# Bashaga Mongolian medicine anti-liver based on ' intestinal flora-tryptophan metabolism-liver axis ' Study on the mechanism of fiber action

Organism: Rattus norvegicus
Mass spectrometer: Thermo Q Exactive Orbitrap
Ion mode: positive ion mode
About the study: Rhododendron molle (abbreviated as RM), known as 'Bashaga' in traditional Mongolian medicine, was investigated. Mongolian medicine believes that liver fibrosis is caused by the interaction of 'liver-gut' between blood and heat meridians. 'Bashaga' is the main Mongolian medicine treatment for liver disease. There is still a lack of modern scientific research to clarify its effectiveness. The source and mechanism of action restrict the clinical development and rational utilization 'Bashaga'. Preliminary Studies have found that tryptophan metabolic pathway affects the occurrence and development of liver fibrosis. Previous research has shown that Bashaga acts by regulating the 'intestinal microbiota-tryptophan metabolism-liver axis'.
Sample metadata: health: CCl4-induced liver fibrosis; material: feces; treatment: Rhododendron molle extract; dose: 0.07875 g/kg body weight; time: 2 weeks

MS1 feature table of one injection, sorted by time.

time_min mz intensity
12.00 455.350 1.1e6
12.00 751.460 9.8e5
12.00 670.561 8.0e5
12.00 587.466 5.9e5
12.00 381.351 4.8e5
12.00 633.505 3.8e5
12.00 563.356 3.5e5
12.00 451.318 3.1e5
12.04 441.373 1.5e6
12.04 531.366 5.7e5
12.04 431.313 5.0e5
12.04 625.444 5.0e5
12.04 746.504 4.8e5
12.04 199.181 2.6e5
12.04 121.024 2.6e5
12.04 605.511 2.5e5
12.08 279.232 2.4e6
12.08 369.352 1.9e6
12.08 499.340 7.6e5
12.08 577.482 7.5e5
12.08 201.235 7.3e5
12.08 281.248 7.3e5
12.08 427.369 4.5e5
12.08 297.242 4.0e5
12.08 609.470 3.8e5
12.08 200.256 3.5e5
12.08 640.514 2.0e5
12.11 593.477 6.3e5
12.11 619.454 5.4e5
12.11 112.520 4.9e5
12.11 461.362 4.3e5
12.11 475.285 3.3e5
12.11 469.392 1.9e5
12.11 417.745 1.8e5
12.15 443.352 1.1e6
12.15 476.410 4.1e5
12.15 311.258 2.7e5
12.18 483.344 2.2e6
12.18 969.736 1.1e6
12.18 616.462 1.0e6
12.18 496.378 9.3e5
12.18 501.355 6.7e5
12.18 495.370 6.2e5
12.18 468.420 5.9e5
12.18 201.233 4.4e5
12.18 383.367 4.1e5
12.18 622.504 4.0e5
12.18 607.418 3.6e5
12.18 243.084 2.7e5
12.18 621.396 2.6e5
12.18 200.268 2.5e5
12.18 228.232 2.1e5
12.18 542.389 2.0e5
12.22 411.362 1.6e6
12.22 130.154 9.2e5
12.22 578.512 5.6e5
12.22 310.311 4.2e5
12.22 471.345 3.6e5
12.22 679.439 3.2e5
12.22 971.744 2.8e5
12.22 587.387 2.5e5
12.22 718.565 2.3e5
12.22 174.128 1.9e5
12.22 217.105 1.8e5
12.22 513.355 1.8e5
12.25 454.341 1.2e6
12.25 556.530 1.1e6
12.25 619.490 6.0e5
12.25 581.438 5.5e5
12.25 432.359 5.3e5
12.25 545.323 3.3e5
12.25 389.248 3.0e5
12.25 133.530 2.9e5
12.25 585.477 2.8e5
12.25 603.386 2.8e5
12.25 646.576 2.7e5
12.25 558.384 2.6e5
12.25 287.269 2.4e5
12.25 491.371 2.1e5
12.25 175.148 1.9e5
12.25 573.317 1.8e5
12.29 415.357 1.0e6
12.29 379.284 5.3e5
12.29 656.545 2.8e5
12.29 563.356 2.8e5
12.29 561.485 2.8e5
12.32 409.347 2.3e6
12.32 256.264 1.8e6
12.36 493.350 1.4e6
12.36 481.347 3.1e5
12.36 200.218 3.0e5
12.36 189.164 2.5e5
12.40 399.326 1.3e6
12.40 177.164 3.8e5
12.40 701.481 2.8e5
12.40 662.593 2.6e5
12.40 203.180 2.2e5
12.40 216.232 2.0e5
12.43 312.326 1.5e6
12.43 423.323 1.4e6
12.43 425.342 1.4e6
12.43 401.341 1.3e6
12.43 393.351 9.1e5
12.43 411.326 8.3e5
12.43 661.500 7.7e5
12.43 555.404 7.2e5
12.43 667.547 3.7e5
12.43 743.578 2.1e5
12.47 983.716 1.3e6
12.47 577.370 7.8e5
12.47 472.415 7.5e5
12.47 533.454 5.4e5
12.47 427.319 5.0e5
12.47 340.357 3.7e5
12.47 590.535 2.4e5
12.47 871.119 2.2e5
12.47 943.712 2.2e5
12.47 599.464 2.1e5
12.47 185.008 2.1e5
12.50 200.228 2.3e6
12.50 635.485 1.9e6
12.50 645.412 1.5e6
12.50 595.491 6.2e5
12.50 479.350 5.6e5
12.50 668.546 5.4e5
12.50 978.761 4.7e5
12.50 382.368 4.0e5
12.50 606.428 3.0e5
12.50 182.022 3.0e5
12.50 142.991 3.0e5
12.50 429.336 2.6e5
12.50 570.421 2.2e5
12.50 490.389 1.8e5
12.54 603.364 3.8e5
12.54 937.752 2.6e5
12.58 447.287 1.5e6
12.58 423.345 1.1e6
12.58 432.266 3.7e5
12.61 310.310 2.3e6
12.61 425.304 5.7e5
12.61 456.348 5.1e5
12.61 462.463 5.1e5
12.61 495.370 4.7e5
12.61 519.366 4.1e5
12.61 537.379 3.9e5
12.61 114.017 3.8e5
12.61 733.551 2.1e5
12.65 633.150 1.1e6
12.65 371.101 7.8e5
12.65 491.244 5.2e5
12.65 223.064 5.1e5
12.65 496.378 4.1e5
12.65 657.469 3.7e5
12.65 669.548 2.9e5
12.65 619.490 2.4e5
12.65 272.258 2.1e5
12.68 579.459 1.8e6
12.68 397.346 1.2e6
12.68 413.378 1.0e6
12.68 367.336 7.2e5
12.68 430.376 5.6e5
12.68 398.363 5.3e5
12.68 493.243 4.9e5
12.68 512.504 3.5e5
12.68 387.362 3.2e5
12.68 959.716 2.7e5
12.68 526.395 2.2e5
12.68 693.330 2.1e5
12.68 342.270 1.8e5
12.72 507.366 1.3e6
12.72 536.165 1.0e6
12.72 672.489 2.4e5
12.72 869.881 2.2e5
12.75 295.263 1.6e6
12.75 383.331 9.8e5
12.75 263.237 9.5e5
12.75 352.285 7.7e5
12.75 703.475 5.6e5
12.75 760.201 2.4e5
12.75 653.341 1.9e5
12.79 413.341 1.6e6
12.79 385.347 1.2e6
12.79 425.339 1.1e6
12.79 556.530 7.9e5
12.79 735.465 7.3e5
12.79 578.512 5.8e5
12.79 613.480 4.6e5
12.79 682.561 3.9e5
12.79 728.551 3.8e5
12.79 449.339 2.7e5
12.83 403.357 9.8e5
12.83 404.351 7.0e5
12.83 460.400 6.1e5
12.83 105.954 2.6e5
12.83 751.371 2.0e5
12.90 165.091 2.0e6
12.90 317.284 6.6e5
12.90 425.181 4.6e5
12.93 374.305 9.7e5
